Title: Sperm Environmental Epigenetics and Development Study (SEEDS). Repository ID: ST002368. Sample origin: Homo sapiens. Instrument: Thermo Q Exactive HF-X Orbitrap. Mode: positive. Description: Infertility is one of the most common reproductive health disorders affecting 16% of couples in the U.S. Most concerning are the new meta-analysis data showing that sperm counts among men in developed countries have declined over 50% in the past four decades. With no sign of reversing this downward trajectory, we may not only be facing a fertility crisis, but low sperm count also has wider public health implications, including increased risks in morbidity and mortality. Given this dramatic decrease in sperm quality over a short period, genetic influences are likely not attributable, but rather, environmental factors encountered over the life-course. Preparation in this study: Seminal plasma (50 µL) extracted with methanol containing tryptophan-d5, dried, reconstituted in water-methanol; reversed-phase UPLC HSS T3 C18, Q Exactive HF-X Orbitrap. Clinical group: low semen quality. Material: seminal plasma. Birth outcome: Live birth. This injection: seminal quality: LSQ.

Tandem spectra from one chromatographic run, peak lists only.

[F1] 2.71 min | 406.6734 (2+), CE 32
- '406.6744': 100
- '397.6680': 94
- '129.1025': 71
- '84.0444': 47
- '72.0809': 41
- '102.0550': 37
- '398.1687': 31
- '84.0808': 31
- '240.1346': 24
- '355.1608': 24

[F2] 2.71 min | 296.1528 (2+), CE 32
- '106.0500': 100
- '129.1024': 92
- '84.0445': 84
- '86.0965': 46
- '226.1088': 30
- '84.0808': 30
- '102.0551': 29
- '60.0446': 29
- '292.6218': 27
- '284.1084': 26

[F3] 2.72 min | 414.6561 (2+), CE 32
- '129.1024': 100
- '405.6500': 64
- '84.0808': 50
- '84.0445': 50
- '414.6555': 39
- '406.1680': 38
- '72.0809': 33
- '262.1409': 30
- '350.1358': 29
- '240.1370': 25

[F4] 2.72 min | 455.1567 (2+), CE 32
- '419.1358': 100
- '428.1417': 55
- '419.6354': 47
- '84.0809': 40
- '410.1287': 40
- '129.1024': 32
- '437.1442': 26
- '410.6283': 25
- '428.6382': 25
- '110.0711': 22

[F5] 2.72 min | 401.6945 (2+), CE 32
- '72.0810': 100
- '129.1026': 75
- '84.0444': 62
- '84.0810': 60
- '356.1660': 34
- '70.0653': 34
- '355.1631': 34
- '102.0551': 31
- '240.1356': 30
- '373.1679': 22

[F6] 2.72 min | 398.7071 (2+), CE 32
- '110.0715': 100
- '398.7072': 70
- '155.0930': 10
- '531.2888': 9
- '659.3448': 8
- '381.1888': 7
- '84.0446': 7
- '147.0764': 6
- '266.1252': 5
- '249.0993': 5

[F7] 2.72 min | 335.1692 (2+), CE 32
- '335.1713': 100
- '110.0715': 77
- '156.0772': 43
- '72.0809': 25
- '239.1501': 19
- '312.1662': 14
- '514.2626': 12
- '486.2670': 10
- '256.1753': 7
- '241.1290': 6

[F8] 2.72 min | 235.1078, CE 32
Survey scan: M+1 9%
- '70.0653': 100
- '235.1107': 12

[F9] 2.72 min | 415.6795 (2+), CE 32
- '129.1023': 100
- '84.0445': 41
- '84.0808': 39
- '159.0764': 35
- '72.0809': 31
- '406.1644': 27
- '240.1366': 25
- '406.6701': 24
- '141.0660': 23
- '262.1397': 23

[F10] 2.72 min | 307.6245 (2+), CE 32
- '86.0965': 100
- '110.0715': 46
- '501.1595': 28
- '271.1037': 18
- '368.1215': 9
- '69.0701': 9
- '253.0925': 8
- '156.0767': 6
- '386.1300': 5
- '502.1530': 5

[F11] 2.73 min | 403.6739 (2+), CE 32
- '403.6750': 100
- '335.1418': 27
- '110.0717': 23
- '72.0815': 11
- '187.1094': 11
- '647.2901': 11
- '156.0771': 9
- '346.1610': 9
- '239.1564': 7
- '70.0658': 7

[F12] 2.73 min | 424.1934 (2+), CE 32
- '159.0765': 100
- '141.0657': 82
- '129.1026': 59
- '187.0720': 56
- '661.3224': 41
- '102.0552': 39
- '72.0810': 38
- '84.0444': 29
- '262.1391': 29
- '124.0397': 22

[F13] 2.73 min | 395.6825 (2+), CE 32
- '129.1024': 100
- '72.0809': 63
- '84.0448': 54
- '355.1604': 53
- '373.1727': 41
- '262.1397': 39
- '84.0809': 31
- '240.1331': 31
- '337.1505': 25
- '239.1508': 25

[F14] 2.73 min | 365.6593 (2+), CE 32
- '70.0652': 100
- '116.0706': 84
- '138.0551': 45
- '70.0288': 41
- '85.0285': 28
- '501.2349': 26
- '185.0867': 19
- '87.0558': 18
- '168.0654': 18
- '88.0392': 15

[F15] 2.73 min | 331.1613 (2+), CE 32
- '129.1024': 100
- '72.0809': 84
- '183.1132': 55
- '84.0445': 52
- '70.0288': 42
- '226.1184': 42
- '102.0551': 40
- '240.1343': 32
- '373.1730': 31
- '84.0808': 28

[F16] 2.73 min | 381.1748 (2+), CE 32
- '110.0715': 100
- '262.0787': 26
- '280.0907': 25
- '88.0396': 18
- '72.0808': 14
- '209.1393': 14
- '234.0849': 14
- '84.0811': 12
- '319.1368': 12
- '329.4925': 12

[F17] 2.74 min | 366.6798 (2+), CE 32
- '159.0766': 100
- '141.0659': 76
- '187.0720': 50
- '546.2886': 49
- '102.0553': 40
- '84.0445': 33
- '72.0809': 32
- '129.1026': 30
- '258.1448': 28
- '124.0397': 22

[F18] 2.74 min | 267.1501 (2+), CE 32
- '129.1025': 100
- '244.1296': 61
- '462.2564': 40
- '226.1190': 40
- '357.2133': 28
- '198.1240': 27
- '84.0811': 21
- '86.0966': 18
- '260.1981': 16
- '106.0501': 13

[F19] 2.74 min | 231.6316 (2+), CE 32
- '129.1024': 100
- '70.0289': 59
- '106.0500': 51
- '86.0965': 37
- '84.0809': 30
- '347.2292': 28
- '60.0447': 26
- '226.1186': 20
- '244.1294': 17
- '74.0238': 13

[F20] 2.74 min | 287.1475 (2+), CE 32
- '106.0500': 100
- '129.1025': 100
- '86.0965': 52
- '84.0445': 50
- '60.0447': 33
- '468.2446': 23
- '84.0809': 22
- '355.1607': 22
- '226.1187': 21
- '440.2509': 14

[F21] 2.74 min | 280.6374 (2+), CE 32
- '299.0619': 100
- '283.0305': 18
- '265.0200': 7
- '266.9998': 6
- '84.0444': 5
- '221.0190': 4
- '233.6007': 2
- '73.0469': 2
- '304.1620': 2
- '104.1070': 2

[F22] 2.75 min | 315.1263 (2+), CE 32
- '306.1216': 100
- '291.1152': 92
- '84.0445': 68
- '306.6174': 59
- '102.0547': 47
- '218.0810': 35
- '282.6051': 35
- '84.0809': 34
- '301.0609': 32
- '129.1015': 31

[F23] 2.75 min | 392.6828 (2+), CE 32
- '156.0771': 100
- '110.0716': 88
- '392.6842': 85
- '335.1708': 22
- '209.0930': 17
- '187.1079': 12
- '237.0878': 12
- '72.0811': 8
- '369.6790': 7
- '239.1499': 7

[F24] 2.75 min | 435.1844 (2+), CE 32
- '435.1879': 100
- '159.0769': 29
- '72.0810': 27
- '129.1030': 24
- '141.0666': 23
- '110.0714': 17
- '84.0807': 16
- '187.0725': 16
- '324.0812': 14
- '84.0448': 13

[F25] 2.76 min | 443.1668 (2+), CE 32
- '443.1657': 100
- '110.0717': 32
- '350.1400': 23
- '376.6433': 22
- '84.0441': 19
- '84.0807': 19
- '226.1032': 18
- '283.6149': 14
- '385.6514': 12
- '129.1020': 12

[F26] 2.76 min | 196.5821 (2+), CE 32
- '173.5792': 100
- '149.9611': 83
- '105.9348': 52
- '152.0705': 48
- '196.5824': 45
- '110.0718': 42
- '94.0654': 29
- '134.0602': 29
- '167.0918': 28
- '156.0768': 17

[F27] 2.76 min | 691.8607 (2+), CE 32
- '691.8618': 100
- '129.1026': 14
- '110.0717': 8
- '1036.4958': 7
- '347.2281': 6
- '133.0604': 5
- '639.3431': 5
- '518.7461': 5
- '683.3488': 5
- '682.8670': 4

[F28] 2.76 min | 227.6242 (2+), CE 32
- '183.9126': 100
- '156.0772': 84
- '124.0396': 59
- '181.0618': 48
- '84.0445': 45
- '209.0577': 40
- '269.1610': 38
- '201.9227': 31
- '139.0500': 30
- '210.9897': 27

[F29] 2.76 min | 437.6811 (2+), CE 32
- '84.0444': 100
- '84.0808': 71
- '110.0714': 69
- '129.1022': 67
- '147.1129': 33
- '130.0865': 26
- '431.8640': 25
- '195.0764': 23
- '101.0711': 22
- '241.0812': 20

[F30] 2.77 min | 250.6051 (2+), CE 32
- '235.5993': 100
- '218.0806': 75
- '204.0494': 53
- '227.0873': 49
- '232.0804': 35
- '226.5952': 34
- '204.1146': 32
- '250.6041': 28
- '205.0470': 27
- '219.6051': 26

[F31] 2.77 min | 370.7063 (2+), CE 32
- '110.0715': 100
- '370.7068': 68
- '86.0965': 43
- '129.1024': 41
- '84.0809': 28
- '266.1245': 18
- '155.0938': 16
- '314.1662': 16
- '84.0447': 15
- '87.0555': 14

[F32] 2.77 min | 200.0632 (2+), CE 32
- '164.5626': 100
- '173.5686': 43
- '183.9116': 26
- '86.0967': 16
- '165.0643': 16
- '155.5583': 14
- '182.0808': 14
- '154.1593': 12
- '151.5551': 11
- '116.0550': 10

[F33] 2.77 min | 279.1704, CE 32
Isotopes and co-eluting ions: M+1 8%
- '279.1681': 100
- '84.0807': 31
- '149.0239': 30
- '84.0443': 29
- '112.1122': 20
- '261.1613': 16
- '86.0963': 9
- '110.0966': 8
- '230.1034': 7
- '72.0812': 6

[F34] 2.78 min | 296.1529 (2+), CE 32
- '106.0501': 100
- '129.1025': 89
- '84.0443': 57
- '299.0612': 55
- '86.0962': 48
- '468.2466': 29
- '281.0513': 25
- '84.0810': 23
- '60.0448': 22
- '355.1659': 22

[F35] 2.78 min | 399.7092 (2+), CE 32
- '399.7089': 100
- '110.0715': 92
- '129.1024': 33
- '195.0861': 25
- '147.0764': 23
- '130.0502': 22
- '84.0809': 18
- '84.0443': 16
- '216.1362': 9
- '290.1613': 8

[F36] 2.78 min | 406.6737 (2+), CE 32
- '406.6734': 100
- '397.6684': 65
- '129.1024': 41
- '84.0444': 28
- '102.0553': 27
- '398.1687': 23
- '227.0661': 18
- '72.0809': 18
- '355.1628': 16
- '84.0807': 15

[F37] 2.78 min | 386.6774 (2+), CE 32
- '129.1024': 100
- '72.0809': 56
- '337.1502': 49
- '373.1725': 36
- '355.1612': 29
- '240.1341': 28
- '262.1396': 27
- '84.0809': 25
- '84.0445': 21
- '239.1502': 19

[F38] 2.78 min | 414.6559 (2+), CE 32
- '405.6507': 100
- '414.6569': 56
- '348.1378': 54
- '110.0716': 47
- '339.1341': 46
- '339.6270': 45
- '406.1486': 44
- '226.1023': 39
- '84.0809': 31
- '84.0445': 27

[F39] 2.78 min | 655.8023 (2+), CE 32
- '655.8027': 100
- '110.0715': 20
- '129.1024': 17
- '262.1395': 12
- '147.1131': 11
- '646.7978': 8
- '130.0867': 7
- '101.0710': 6
- '241.0812': 5
- '369.1397': 5

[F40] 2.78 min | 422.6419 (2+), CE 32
- '413.6367': 100
- '84.0810': 60
- '404.6318': 59
- '84.0445': 45
- '102.0548': 34
- '422.6394': 32
- '347.1196': 31
- '129.1021': 30
- '414.1377': 28
- '405.1279': 26

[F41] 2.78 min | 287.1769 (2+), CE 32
- '287.1772': 100
- '230.6351': 66
- '84.0445': 15
- '86.0965': 14
- '231.1361': 12
- '70.0653': 11
- '221.6297': 10
- '222.6571': 9
- '175.1187': 9
- '278.1723': 8

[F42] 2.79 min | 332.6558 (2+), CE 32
- '332.6563': 100
- '129.1024': 55
- '249.0983': 46
- '221.1031': 44
- '84.0809': 36
- '306.1199': 28
- '110.0715': 24
- '266.1369': 21
- '176.0821': 17
- '134.0450': 16

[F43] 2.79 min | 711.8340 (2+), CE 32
- '711.8371': 100
- '129.1022': 21
- '110.0713': 19
- '659.3090': 8
- '217.1188': 7
- '133.0605': 7
- '195.0854': 6
- '702.8423': 6
- '703.3253': 6
- '1076.4412': 5

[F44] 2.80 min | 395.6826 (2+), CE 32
- '129.1019': 100
- '72.0809': 55
- '337.1508': 42
- '373.1727': 39
- '240.1341': 34
- '355.1548': 32
- '262.1412': 28
- '84.0448': 27
- '390.1948': 26
- '84.0807': 25

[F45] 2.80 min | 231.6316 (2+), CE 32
- '129.1025': 100
- '70.0287': 56
- '106.0500': 53
- '86.0964': 43
- '183.9128': 37
- '347.2278': 37
- '84.0810': 35
- '60.0448': 31
- '226.1213': 17
- '213.9225': 16

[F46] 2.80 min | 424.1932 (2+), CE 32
- '159.0764': 100
- '141.0658': 78
- '129.1024': 65
- '187.0708': 64
- '661.3150': 42
- '72.0809': 37
- '102.0549': 36
- '84.0444': 33
- '262.1391': 28
- '240.1348': 26

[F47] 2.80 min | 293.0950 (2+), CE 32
- '284.0897': 100
- '206.0633': 94
- '84.0445': 93
- '228.5738': 89
- '261.5792': 59
- '183.0604': 57
- '205.5711': 55
- '102.0550': 50
- '284.5867': 48
- '220.0607': 25

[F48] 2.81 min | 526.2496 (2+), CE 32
- '526.2469': 100
- '110.0715': 56
- '209.1400': 13
- '431.2729': 11
- '84.0445': 9
- '244.0932': 7
- '237.1349': 7
- '568.3303': 7
- '404.7092': 7
- '413.2209': 7

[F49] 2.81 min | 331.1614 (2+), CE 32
- '183.1130': 100
- '84.0446': 84
- '72.0808': 70
- '102.0552': 68
- '129.1019': 56
- '367.2109': 34
- '496.2570': 32
- '397.1833': 30
- '70.0652': 29
- '130.0505': 29

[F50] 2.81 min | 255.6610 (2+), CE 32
- '240.4304': 100
- '110.0715': 96
- '84.0445': 93
- '206.1271': 90
- '255.6610': 85
- '295.6202': 48
- '72.0807': 43
- '197.4177': 43
- '240.7642': 38
- '102.0549': 37

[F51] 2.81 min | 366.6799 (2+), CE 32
- '159.0765': 100
- '141.0660': 78
- '187.0715': 55
- '546.2881': 43
- '102.0551': 40
- '129.1023': 40
- '138.0549': 39
- '72.0808': 35
- '84.0444': 34
- '258.1448': 33

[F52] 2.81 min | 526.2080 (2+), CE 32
- '110.0714': 100
- '209.1402': 22
- '431.2730': 19
- '84.0445': 17
- '237.1349': 13
- '413.2208': 13
- '568.3346': 12
- '404.7094': 12
- '244.0927': 12
- '129.1019': 12

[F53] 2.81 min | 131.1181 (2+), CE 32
- '86.0965': 100
- '131.1181': 63
- '84.9598': 32
- '102.9688': 9
- '102.0809': 8
- '88.9523': 6
- '88.0756': 5
- '54.9472': 4
- '117.9461': 4
- '70.9418': 4

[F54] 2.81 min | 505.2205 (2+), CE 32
- '159.0764': 100
- '141.0659': 69
- '187.0715': 68
- '110.0714': 64
- '84.0444': 47
- '129.1022': 42
- '72.0808': 38
- '102.0550': 35
- '84.0810': 32
- '805.3602': 28

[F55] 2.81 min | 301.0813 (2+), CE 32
- '84.0445': 100
- '102.0551': 78
- '269.5650': 50
- '283.0488': 48
- '409.0793': 30
- '249.5687': 30
- '292.0746': 27
- '130.0499': 23
- '285.0317': 20
- '303.0587': 17

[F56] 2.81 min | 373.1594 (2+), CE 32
- '70.0653': 100
- '116.0707': 73
- '217.0818': 42
- '501.2422': 42
- '88.0395': 38
- '181.0605': 26
- '110.0716': 25
- '129.1024': 25
- '102.0553': 22
- '84.0444': 17

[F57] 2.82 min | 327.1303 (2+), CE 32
- '84.0445': 100
- '110.0716': 60
- '120.0811': 49
- '156.0770': 43
- '129.1023': 26
- '84.0809': 25
- '396.1563': 20
- '241.0810': 18
- '267.1076': 17
- '195.0769': 17

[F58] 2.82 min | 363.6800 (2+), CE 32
- '84.0444': 100
- '110.0714': 78
- '147.0765': 68
- '130.0500': 68
- '251.1501': 38
- '223.1552': 36
- '241.0818': 22
- '101.0710': 21
- '102.0550': 13
- '129.0660': 13

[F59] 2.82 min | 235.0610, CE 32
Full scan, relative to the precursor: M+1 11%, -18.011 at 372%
- '235.0611': 100
- '110.0717': 14
- '84.0811': 9
- '179.1084': 6
- '204.9856': 5
- '70.0651': 5
- '140.9083': 5
- '100.9530': 5
- '177.1467': 4
- '86.8624': 4

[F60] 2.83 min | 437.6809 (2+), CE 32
- '110.0715': 100
- '84.0445': 47
- '84.0808': 41
- '129.1022': 35
- '130.0859': 15
- '431.8623': 15
- '147.1133': 15
- '195.0779': 12
- '70.0651': 11
- '101.0707': 11

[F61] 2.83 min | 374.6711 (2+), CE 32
- '110.0714': 100
- '374.6709': 88
- '498.1916': 25
- '223.1553': 23
- '251.1504': 16
- '611.2789': 13
- '178.1341': 10
- '370.1314': 7
- '483.2126': 6
- '138.0664': 6

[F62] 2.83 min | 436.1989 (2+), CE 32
- '110.0715': 100
- '436.1992': 94
- '369.6803': 33
- '427.1940': 23
- '378.6855': 20
- '383.6783': 17
- '187.1077': 15
- '370.1794': 11
- '629.2852': 10
- '392.6823': 8

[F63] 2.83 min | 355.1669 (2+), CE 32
- '84.0445': 100
- '110.0715': 92
- '251.1505': 46
- '241.0822': 41
- '223.1555': 40
- '130.0500': 32
- '346.1626': 20
- '337.6494': 19
- '365.1932': 17
- '434.2144': 16

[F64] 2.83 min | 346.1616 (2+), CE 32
- '110.0715': 100
- '84.0444': 65
- '251.1501': 39
- '223.1554': 36
- '241.0816': 36
- '130.0502': 27
- '346.1650': 23
- '310.1035': 22
- '337.6491': 19
- '203.6135': 17

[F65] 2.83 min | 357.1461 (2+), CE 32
- '70.0653': 100
- '116.0707': 60
- '70.0290': 16
- '599.2101': 14
- '387.1609': 13
- '255.1086': 12
- '129.1024': 11
- '110.0715': 10
- '84.0811': 10
- '272.1346': 9

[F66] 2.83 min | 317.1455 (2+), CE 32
- '86.0965': 100
- '290.1461': 37
- '520.2000': 28
- '175.1190': 23
- '405.1720': 16
- '70.0651': 6
- '158.0931': 5
- '521.1990': 5
- '87.1003': 5
- '116.0710': 4

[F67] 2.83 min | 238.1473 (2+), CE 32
- '86.0965': 100
- '129.1024': 60
- '74.0601': 46
- '84.0808': 34
- '84.0445': 29
- '230.1504': 22
- '344.1929': 18
- '374.2396': 16
- '132.1017': 13
- '56.0498': 13

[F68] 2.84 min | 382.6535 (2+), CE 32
- '110.0715': 100
- '382.6532': 50
- '360.1441': 26
- '295.6217': 22
- '84.0444': 21
- '88.0395': 17
- '374.1404': 16
- '209.1391': 14
- '72.0809': 13
- '318.6237': 12

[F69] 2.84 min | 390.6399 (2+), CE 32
- '112.0507': 100
- '339.1269': 37
- '288.6027': 26
- '110.0713': 21
- '390.6400': 21
- '84.0445': 18
- '302.6001': 17
- '294.6016': 16
- '196.0630': 16
- '339.6277': 15

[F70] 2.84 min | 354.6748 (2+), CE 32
- '84.0445': 100
- '110.0715': 98
- '251.1506': 48
- '223.1554': 45
- '241.0816': 42
- '130.0500': 33
- '346.1621': 24
- '434.2148': 20
- '365.1926': 19
- '129.0665': 18

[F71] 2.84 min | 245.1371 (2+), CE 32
- '129.1023': 100
- '88.0393': 75
- '113.0350': 58
- '84.0806': 56
- '133.0611': 42
- '104.1071': 39
- '86.0961': 33
- '183.9124': 28
- '227.9354': 22
- '84.0443': 21

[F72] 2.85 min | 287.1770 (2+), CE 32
- '287.1784': 100
- '230.6350': 65
- '106.0501': 61
- '129.1027': 56
- '84.0449': 40
- '86.0963': 36
- '84.0808': 27
- '70.0653': 22
- '60.0446': 17
- '72.0805': 11

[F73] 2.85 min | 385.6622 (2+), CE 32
- '385.6610': 100
- '110.0715': 40
- '84.0442': 19
- '84.0810': 17
- '748.3196': 14
- '86.0963': 12
- '376.6381': 12
- '70.0652': 11
- '377.1413': 11
- '129.1021': 9

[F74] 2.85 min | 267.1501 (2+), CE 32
- '86.0965': 100
- '129.1024': 65
- '253.6277': 41
- '110.0714': 40
- '84.0445': 39
- '143.1181': 35
- '397.1821': 21
- '244.1295': 19
- '84.0808': 17
- '534.2407': 14

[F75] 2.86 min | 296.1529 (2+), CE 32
- '299.0617': 100
- '106.0500': 35
- '129.1024': 34
- '281.0517': 20
- '84.0444': 17
- '86.0966': 14
- '283.0309': 14
- '468.2401': 11
- '60.0448': 11
- '84.0806': 9

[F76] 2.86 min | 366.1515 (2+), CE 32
- '138.0551': 100
- '70.0653': 50
- '168.0656': 47
- '116.0710': 40
- '84.0444': 26
- '70.0290': 25
- '159.0763': 23
- '141.0667': 16
- '204.0851': 15
- '501.2405': 14

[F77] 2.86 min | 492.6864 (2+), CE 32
- '492.6865': 100
- '84.0445': 31
- '156.0769': 27
- '110.0715': 26
- '241.0826': 12
- '514.2363': 11
- '195.0764': 11
- '175.1192': 11
- '312.1785': 9
- '315.1350': 9

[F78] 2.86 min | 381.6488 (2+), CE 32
- '110.0714': 100
- '70.0649': 22
- '88.0396': 17
- '209.1419': 16
- '60.0449': 11
- '334.1517': 10
- '72.0814': 10
- '352.1611': 10
- '377.1717': 10
- '237.1344': 10

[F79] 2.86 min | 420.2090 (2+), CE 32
- '86.0964': 100
- '110.0715': 96
- '129.1023': 94
- '84.0811': 65
- '60.0448': 60
- '234.1095': 49
- '147.0772': 43
- '159.1126': 39
- '106.0502': 36
- '145.0623': 35

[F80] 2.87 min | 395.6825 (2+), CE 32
- '129.1024': 100
- '72.0809': 59
- '84.0446': 40
- '373.1714': 40
- '355.1617': 35
- '262.1397': 35
- '240.1340': 35
- '337.1504': 26
- '84.0809': 25
- '390.1961': 23

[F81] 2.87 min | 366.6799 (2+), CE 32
- '138.0551': 100
- '168.0655': 46
- '70.0652': 36
- '116.0708': 30
- '204.0869': 16
- '84.0445': 16
- '70.0289': 15
- '129.1026': 14
- '88.0396': 10
- '126.0546': 10

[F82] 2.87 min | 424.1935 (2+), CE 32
- '159.0765': 100
- '141.0659': 75
- '187.0714': 61
- '129.1023': 59
- '102.0550': 37
- '72.0808': 35
- '661.3156': 29
- '262.1395': 28
- '84.0444': 28
- '240.1338': 22

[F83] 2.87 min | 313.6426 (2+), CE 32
- '129.1024': 100
- '136.0758': 78
- '251.1026': 73
- '348.1876': 41
- '84.0808': 22
- '186.1237': 13
- '70.0289': 13
- '252.1060': 10
- '243.1457': 7
- '234.1446': 7

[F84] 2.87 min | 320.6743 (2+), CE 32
- '110.0715': 100
- '320.6741': 65
- '86.0965': 63
- '84.0808': 37
- '129.1023': 34
- '155.0927': 19
- '132.1021': 17
- '266.1241': 17
- '312.1628': 15
- '249.0966': 11

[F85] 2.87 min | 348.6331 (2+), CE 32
- '129.1024': 100
- '84.0444': 65
- '110.0716': 46
- '181.0611': 33
- '213.0984': 25
- '70.0652': 23
- '84.0810': 20
- '453.1706': 19
- '227.0609': 18
- '88.0394': 17

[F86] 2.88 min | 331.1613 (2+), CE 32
- '129.1024': 100
- '72.0809': 70
- '70.0288': 44
- '226.1188': 33
- '373.1736': 27
- '240.1341': 26
- '84.0445': 24
- '84.0808': 23
- '262.1385': 22
- '145.0610': 21

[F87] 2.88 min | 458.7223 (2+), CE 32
- '458.7234': 100
- '70.0653': 86
- '129.1024': 76
- '72.0810': 68
- '84.0809': 36
- '110.0719': 26
- '84.0444': 22
- '159.0767': 20
- '187.0717': 19
- '240.1334': 16

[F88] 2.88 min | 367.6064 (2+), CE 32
- '367.6059': 100
- '110.0716': 52
- '330.0903': 24
- '84.0444': 23
- '129.1023': 17
- '316.0923': 16
- '138.0544': 15
- '84.0809': 12
- '139.0576': 11
- '136.0751': 10

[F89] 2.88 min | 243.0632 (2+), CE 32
- '229.0013': 100
- '84.0443': 98
- '104.1067': 95
- '221.0510': 74
- '129.1021': 70
- '234.0572': 31
- '212.0435': 29
- '206.0449': 22
- '110.0710': 21
- '261.0329': 21

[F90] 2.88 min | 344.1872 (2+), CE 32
- '72.0809': 100
- '129.1024': 89
- '84.0808': 69
- '136.0761': 55
- '110.0717': 44
- '84.0445': 33
- '335.6868': 20
- '466.7064': 18
- '147.0764': 17
- '55.0543': 15

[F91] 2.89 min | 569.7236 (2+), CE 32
- '110.0714': 100
- '569.7251': 56
- '209.1396': 32
- '237.1346': 21
- '164.1182': 13
- '517.2036': 12
- '253.0923': 10
- '453.1701': 8
- '138.0654': 5
- '653.2497': 5

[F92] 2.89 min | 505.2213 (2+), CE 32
- '110.0717': 100
- '72.0810': 87
- '159.0765': 51
- '141.0650': 40
- '84.0448': 39
- '187.0724': 38
- '129.1024': 33
- '403.1847': 30
- '708.3170': 28
- '707.8164': 25

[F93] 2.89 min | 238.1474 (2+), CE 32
- '86.0964': 100
- '129.1022': 71
- '84.0444': 61
- '74.0599': 46
- '84.0808': 41
- '224.0635': 34
- '344.1900': 28
- '230.1503': 22
- '110.0714': 22
- '208.0695': 17

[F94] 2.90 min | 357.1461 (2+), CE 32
- '129.1024': 100
- '110.0715': 60
- '84.0809': 52
- '86.0964': 47
- '70.0653': 45
- '88.0396': 39
- '84.0444': 33
- '116.0705': 26
- '106.0495': 21
- '70.0290': 21

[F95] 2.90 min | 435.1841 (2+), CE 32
- '435.1832': 100
- '159.0764': 38
- '141.0658': 33
- '129.1026': 18
- '187.0716': 18
- '102.0549': 17
- '324.0785': 16
- '683.3020': 16
- '84.0446': 11
- '124.0398': 10

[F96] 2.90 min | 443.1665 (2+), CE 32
- '443.1667': 100
- '350.1344': 31
- '226.1030': 18
- '283.6154': 18
- '292.6212': 17
- '159.0770': 14
- '141.0662': 14
- '376.6470': 13
- '385.6519': 11
- '284.1111': 11

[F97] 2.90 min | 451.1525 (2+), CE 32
- '451.1501': 100
- '159.0768': 70
- '187.0719': 57
- '141.0665': 50
- '84.0808': 37
- '384.6332': 36
- '358.1200': 35
- '102.0551': 33
- '84.0446': 30
- '442.1431': 29

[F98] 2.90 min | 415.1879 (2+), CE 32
- '129.1024': 100
- '415.1881': 50
- '72.0810': 41
- '84.0809': 41
- '84.0446': 38
- '159.0767': 37
- '110.0715': 35
- '240.1340': 32
- '262.1397': 29
- '141.0659': 28

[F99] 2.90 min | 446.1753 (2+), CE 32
- '446.1750': 100
- '568.2714': 23
- '435.2332': 16
- '324.0793': 16
- '110.0720': 13
- '869.3590': 11
- '84.0807': 10
- '324.1644': 9
- '86.0961': 9
- '84.0444': 8

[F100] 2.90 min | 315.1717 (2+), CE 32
- '297.1613': 100
- '84.0446': 38
- '306.1702': 33
- '297.6616': 32
- '86.0965': 31
- '70.0654': 21
- '288.2072': 18
- '129.1018': 18
- '240.6191': 17
- '102.0550': 16

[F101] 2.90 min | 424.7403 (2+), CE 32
- '159.0765': 100
- '141.0658': 76
- '187.0713': 65
- '129.1022': 59
- '102.0552': 42
- '72.0807': 38
- '661.3148': 37
- '84.0445': 30
- '262.1401': 28
- '124.0394': 24

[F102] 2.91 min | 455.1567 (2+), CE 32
- '419.1325': 100
- '428.1415': 69
- '397.1405': 67
- '437.1435': 48
- '419.6363': 47
- '388.1358': 46
- '428.6412': 45
- '84.0808': 44
- '84.0445': 39
- '129.1023': 32

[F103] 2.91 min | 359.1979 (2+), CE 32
- '359.1997': 100
- '148.0606': 52
- '350.1934': 31
- '102.0551': 29
- '302.6577': 26
- '84.0444': 25
- '159.0764': 17
- '145.0615': 17
- '130.0494': 17
- '140.0708': 15

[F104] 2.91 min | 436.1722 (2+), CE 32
- '159.0767': 100
- '141.0660': 73
- '187.0712': 55
- '129.1019': 46
- '102.0551': 44
- '324.0800': 42
- '684.2984': 38
- '84.0445': 31
- '427.1734': 29
- '84.0809': 28

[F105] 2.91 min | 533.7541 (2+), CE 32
- '193.0822': 100
- '101.0710': 88
- '84.0445': 69
- '106.0501': 58
- '116.0707': 52
- '189.0872': 48
- '129.1020': 44
- '161.0924': 42
- '175.0710': 40
- '171.0768': 37

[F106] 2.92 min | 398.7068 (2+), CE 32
- '110.0715': 100
- '398.7073': 77
- '659.3505': 12
- '155.0933': 8
- '531.2884': 8
- '381.1858': 7
- '147.0769': 6
- '86.0966': 6
- '130.0502': 5
- '266.1262': 4

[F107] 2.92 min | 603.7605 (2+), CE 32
- '148.0605': 100
- '847.3802': 84
- '360.1395': 30
- '102.0553': 29
- '130.0499': 24
- '848.3832': 23
- '129.1023': 21
- '84.0444': 20
- '185.0927': 18
- '213.0855': 16

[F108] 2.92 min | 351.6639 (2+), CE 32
- '136.0758': 100
- '84.0445': 73
- '110.0716': 61
- '147.0764': 51
- '130.0502': 45
- '321.1543': 40
- '332.1714': 40
- '101.0711': 27
- '195.1135': 25
- '329.6670': 23

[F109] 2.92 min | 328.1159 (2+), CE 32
- '328.1159': 100
- '319.6034': 89
- '297.5900': 73
- '319.1106': 33
- '306.1028': 31
- '84.0808': 30
- '310.5982': 25
- '297.0978': 23
- '84.0445': 22
- '320.1040': 20

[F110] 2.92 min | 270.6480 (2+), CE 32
- '84.0445': 100
- '110.0714': 67
- '156.0770': 48
- '253.4573': 39
- '324.1664': 37
- '86.0965': 17
- '268.6507': 15
- '70.0653': 13
- '270.6478': 11
- '268.1399': 10

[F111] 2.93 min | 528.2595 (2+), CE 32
- '528.2623': 100
- '110.0714': 52
- '519.2578': 42
- '84.0444': 34
- '101.0710': 32
- '519.7522': 25
- '129.1024': 25
- '556.2814': 21
- '147.0762': 20
- '130.0499': 20

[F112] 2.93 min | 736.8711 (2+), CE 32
- '736.8748': 100
- '129.1023': 43
- '240.1349': 10
- '663.8366': 8
- '102.0550': 8
- '275.1714': 5
- '728.3694': 4
- '130.0499': 4
- '147.0765': 4
- '664.3376': 4

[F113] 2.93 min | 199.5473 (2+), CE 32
- '84.0445': 100
- '184.9697': 53
- '204.0181': 43
- '74.0965': 42
- '106.0655': 31
- '140.0018': 30
- '163.5370': 28
- '158.0123': 24
- '168.9755': 19
- '183.9134': 19

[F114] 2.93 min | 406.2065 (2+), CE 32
- '110.0715': 100
- '406.2069': 94
- '156.0771': 93
- '397.1994': 47
- '84.0446': 25
- '86.0964': 16
- '397.6986': 15
- '415.1931': 12
- '102.0550': 11
- '656.3429': 9

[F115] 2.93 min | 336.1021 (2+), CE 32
- '314.0892': 100
- '84.0810': 59
- '305.0842': 58
- '84.0446': 55
- '240.9904': 36
- '336.1018': 31
- '305.5797': 29
- '258.1448': 26
- '324.0280': 25
- '314.5903': 25

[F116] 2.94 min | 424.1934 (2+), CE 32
- '159.0760': 100
- '141.0665': 78
- '187.0722': 58
- '129.1026': 52
- '661.3088': 45
- '102.0550': 28
- '72.0810': 27
- '262.1402': 25
- '373.1745': 22
- '84.0442': 22

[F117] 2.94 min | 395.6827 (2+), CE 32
- '129.1024': 100
- '72.0809': 55
- '84.0445': 43
- '373.1737': 43
- '355.1619': 41
- '337.1500': 33
- '262.1395': 32
- '84.0809': 31
- '240.1339': 28
- '390.1993': 21

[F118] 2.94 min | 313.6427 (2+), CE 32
- '299.0617': 100
- '84.0444': 58
- '84.0809': 54
- '102.0549': 41
- '300.0600': 29
- '110.0716': 27
- '91.0545': 24
- '281.0528': 23
- '86.0963': 23
- '129.1020': 19
